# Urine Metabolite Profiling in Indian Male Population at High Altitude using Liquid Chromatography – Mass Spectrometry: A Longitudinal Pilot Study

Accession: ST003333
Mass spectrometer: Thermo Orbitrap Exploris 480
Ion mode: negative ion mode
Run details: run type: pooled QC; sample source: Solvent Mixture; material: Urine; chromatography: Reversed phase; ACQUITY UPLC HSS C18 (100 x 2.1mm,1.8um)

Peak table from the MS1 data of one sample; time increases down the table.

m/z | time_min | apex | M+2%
248.9700 | 2.11 | 5.3e6 | -
187.0240 | 2.11 | 4.3e6 | -
181.0358 | 2.11 | 2.7e6 | -
287.0695 | 2.11 | 2.5e6 | -
290.0328 | 2.11 | 2.3e6 | -
320.0909 | 2.11 | 2.0e6 | -
347.0968 | 2.11 | 1.9e6 | -
111.0085 | 2.13 | 1.3e7 | -
367.0436 | 2.13 | 1.1e7 | 4
425.0820 | 2.13 | 1.0e7 | -
447.1059 | 2.13 | 9.5e6 | -
216.0327 | 2.13 | 7.0e6 | -
467.1286 | 2.13 | 5.4e6 | -
204.0869 | 2.13 | 3.3e6 | -
573.1772 | 2.13 | 2.2e6 | -
448.1375 | 2.13 | 1.9e6 | -
315.0821 | 2.15 | 1.2e7 | -
246.0431 | 2.15 | 1.1e7 | 4
269.0768 | 2.15 | 8.4e6 | -
188.0920 | 2.15 | 7.1e6 | -
137.0352 | 2.15 | 6.0e6 | -
491.0593 | 2.15 | 5.3e6 | -
202.0713 | 2.16 | 1.4e7 | -
488.1324 | 2.16 | 1.2e7 | -
214.0171 | 2.16 | 5.0e6 | -
194.9419 | 2.16 | 4.4e6 | -
250.0744 | 2.16 | 3.9e6 | -
392.1181 | 2.16 | 3.8e6 | -
227.9962 | 2.16 | 2.6e6 | -
433.1081 | 2.16 | 2.1e6 | -
128.0350 | 2.18 | 1.7e7 | -
307.9891 | 2.18 | 5.4e6 | -
451.1200 | 2.18 | 3.7e6 | -
224.0588 | 2.18 | 2.6e6 | -
203.9963 | 2.20 | 1.2e7 | -
338.9446 | 2.20 | 2.3e6 | -
262.0744 | 2.20 | 2.0e6 | -
527.9924 | 2.20 | 1.9e6 | -
200.0556 | 2.21 | 7.6e6 | -
219.9954 | 2.21 | 7.0e6 | -
222.9907 | 2.21 | 5.2e6 | -
460.9810 | 2.21 | 4.9e6 | -
438.9993 | 2.21 | 4.9e6 | -
131.0346 | 2.21 | 4.6e6 | -
195.8101 | 2.21 | 4.1e6 | -
423.0209 | 2.21 | 3.0e6 | -
226.3906 | 2.21 | 2.9e6 | -
621.0425 | 2.21 | 2.7e6 | -
218.9905 | 2.23 | 6.8e6 | -
197.8071 | 2.23 | 6.6e6 | -
161.0449 | 2.23 | 5.6e6 | -
279.0029 | 2.23 | 5.3e6 | -
142.0505 | 2.23 | 5.1e6 | -
497.1141 | 2.23 | 4.9e6 | -
534.1264 | 2.23 | 4.5e6 | -
199.8041 | 2.23 | 4.0e6 | -
400.0914 | 2.23 | 4.0e6 | -
127.0146 | 2.23 | 3.7e6 | -
139.0396 | 2.23 | 3.2e6 | -
182.0330 | 2.23 | 2.8e6 | -
460.0334 | 2.23 | 2.7e6 | -
138.0304 | 2.23 | 2.0e6 | -
177.0094 | 2.23 | 1.9e6 | -
181.0313 | 2.23 | 1.9e6 | -
119.0347 | 2.24 | 1.6e7 | -
290.0692 | 2.24 | 4.8e6 | -
250.9856 | 2.24 | 2.7e6 | -
211.0369 | 2.24 | 2.2e6 | -
568.0719 | 2.26 | 3.5e6 | -
127.0397 | 2.26 | 3.2e6 | -
357.0670 | 2.26 | 3.1e6 | -
227.0221 | 2.26 | 2.4e6 | -
477.1228 | 2.26 | 2.1e6 | -
374.0759 | 2.26 | 1.9e6 | -
567.1243 | 2.26 | 1.9e6 | -
156.0661 | 2.26 | 1.9e6 | -
175.0241 | 2.28 | 1.6e7 | -
642.1650 | 2.28 | 1.3e7 | 8
113.0241 | 2.28 | 7.7e6 | -
542.1969 | 2.28 | 5.8e6 | -
527.1496 | 2.28 | 4.6e6 | -
290.0328 | 2.28 | 4.4e6 | -
701.1704 | 2.28 | 2.9e6 | -
153.0188 | 2.28 | 2.8e6 | -
617.1629 | 2.28 | 2.1e6 | -
835.2244 | 2.28 | 2.0e6 | -
326.0731 | 2.29 | 3.7e6 | -
873.1841 | 2.29 | 2.8e6 | -
325.1064 | 2.29 | 2.5e6 | -
518.0951 | 2.31 | 4.3e6 | -
416.0817 | 2.31 | 3.3e6 | -
376.0866 | 2.31 | 2.7e6 | -
703.1806 | 2.31 | 2.2e6 | -
115.0397 | 2.33 | 1.1e7 | -
576.1004 | 2.33 | 1.1e7 | -
151.0606 | 2.33 | 5.9e6 | -
751.1470 | 2.33 | 4.7e6 | -
1307.8698 | 2.33 | 4.6e6 | -
252.0536 | 2.33 | 3.6e6 | -
590.1163 | 2.33 | 2.3e6 | -
128.0349 | 2.34 | 1.7e7 | -
113.0241 | 2.34 | 1.3e7 | -
1307.3680 | 2.34 | 6.7e6 | 28
1143.8220 | 2.34 | 4.5e6 | -
226.3878 | 2.34 | 3.0e6 | -
119.0346 | 2.36 | 1.6e7 | -
150.0549 | 2.36 | 3.8e6 | -
145.0501 | 2.36 | 3.1e6 | -
101.0606 | 2.36 | 3.0e6 | -
129.0553 | 2.36 | 2.4e6 | -
250.0743 | 2.38 | 6.6e6 | -
239.0775 | 2.38 | 4.7e6 | -
424.0628 | 2.38 | 3.1e6 | -
675.1625 | 2.39 | 1.6e7 | 10
126.0305 | 2.39 | 9.1e6 | -
275.0541 | 2.39 | 4.5e6 | -
577.1685 | 2.39 | 4.3e6 | -
362.0631 | 2.39 | 3.8e6 | -
425.0572 | 2.39 | 3.7e6 | -
691.1368 | 2.39 | 3.7e6 | -
115.0398 | 2.41 | 1.3e7 | -
220.9752 | 2.41 | 9.3e6 | -
656.1443 | 2.41 | 8.4e6 | -
188.0920 | 2.44 | 4.5e6 | -
319.0594 | 2.44 | 3.5e6 | -
348.0684 | 2.44 | 2.7e6 | -
446.0357 | 2.44 | 2.6e6 | -
175.0604 | 2.46 | 5.7e6 | -
542.1968 | 2.46 | 3.6e6 | -
384.0450 | 2.46 | 3.3e6 | -
446.1397 | 2.46 | 2.7e6 | -
161.0813 | 2.46 | 2.0e6 | -
452.1655 | 2.46 | 1.9e6 | -
329.0500 | 2.48 | 1.1e7 | -
197.8070 | 2.48 | 8.2e6 | -
262.9856 | 2.48 | 4.7e6 | -
173.0448 | 2.48 | 2.9e6 | -
155.0344 | 2.48 | 2.6e6 | -
147.0294 | 2.48 | 2.4e6 | -
298.9525 | 2.48 | 2.0e6 | -
271.0924 | 2.48 | 1.9e6 | -
215.1028 | 2.49 | 1.5e7 | -
187.0240 | 2.49 | 4.2e6 | -
319.0658 | 2.49 | 3.1e6 | -
193.0168 | 2.49 | 3.1e6 | -
217.9882 | 2.49 | 2.8e6 | -
243.1340 | 2.49 | 2.7e6 | -
246.9907 | 2.49 | 2.7e6 | -
301.0917 | 2.49 | 2.7e6 | -
337.0683 | 2.49 | 2.5e6 | 25
187.0604 | 2.51 | 9.7e6 | -
167.0343 | 2.51 | 3.0e6 | -
327.0839 | 2.52 | 7.3e6 | -
148.9727 | 2.52 | 5.9e6 | -
610.1613 | 2.52 | 3.0e6 | -
252.1455 | 2.52 | 2.9e6 | -
257.1132 | 2.52 | 1.9e6 | -
188.0921 | 2.54 | 8.7e6 | -
381.0342 | 2.54 | 5.5e6 | -
181.0710 | 2.54 | 3.0e6 | -
195.8100 | 2.56 | 9.8e6 | -
126.0306 | 2.56 | 8.6e6 | -
162.0224 | 2.56 | 3.2e6 | -
193.0346 | 2.56 | 2.5e6 | -
318.0818 | 2.56 | 2.3e6 | -
246.0973 | 2.56 | 2.2e6 | -
309.0096 | 2.56 | 2.0e6 | -
197.8071 | 2.57 | 1.4e7 | 47
112.0514 | 2.57 | 4.1e6 | -
125.0241 | 2.59 | 6.6e6 | -
285.0604 | 2.61 | 9.0e6 | -
134.0607 | 2.61 | 3.4e6 | -
195.0515 | 2.61 | 2.4e6 | -
473.0600 | 2.61 | 2.0e6 | -
195.8100 | 2.62 | 9.9e6 | -
133.0502 | 2.62 | 3.5e6 | -
281.1244 | 2.64 | 2.8e6 | -
387.0600 | 2.64 | 2.5e6 | -
301.0553 | 2.65 | 8.1e6 | -
125.0243 | 2.65 | 4.2e6 | -
206.9960 | 2.65 | 2.6e6 | -
198.0705 | 2.65 | 2.5e6 | -
273.1081 | 2.65 | 2.0e6 | -
309.1114 | 2.67 | 7.7e6 | 6
137.0240 | 2.67 | 4.0e6 | -
328.0661 | 2.69 | 9.8e6 | -
113.0242 | 2.69 | 8.9e6 | -
161.0813 | 2.69 | 2.1e6 | -
335.0527 | 2.70 | 8.7e6 | 33
112.0514 | 2.70 | 4.3e6 | -
135.0298 | 2.70 | 2.2e6 | -
345.0812 | 2.70 | 2.1e6 | -
208.9753 | 2.72 | 7.8e6 | -
299.0760 | 2.72 | 5.9e6 | -
295.0924 | 2.72 | 5.2e6 | -
277.0818 | 2.72 | 4.7e6 | -
181.0710 | 2.72 | 2.7e6 | -
258.9907 | 2.72 | 2.4e6 | -
246.9907 | 2.72 | 2.0e6 | -
202.0713 | 2.74 | 1.0e7 | -
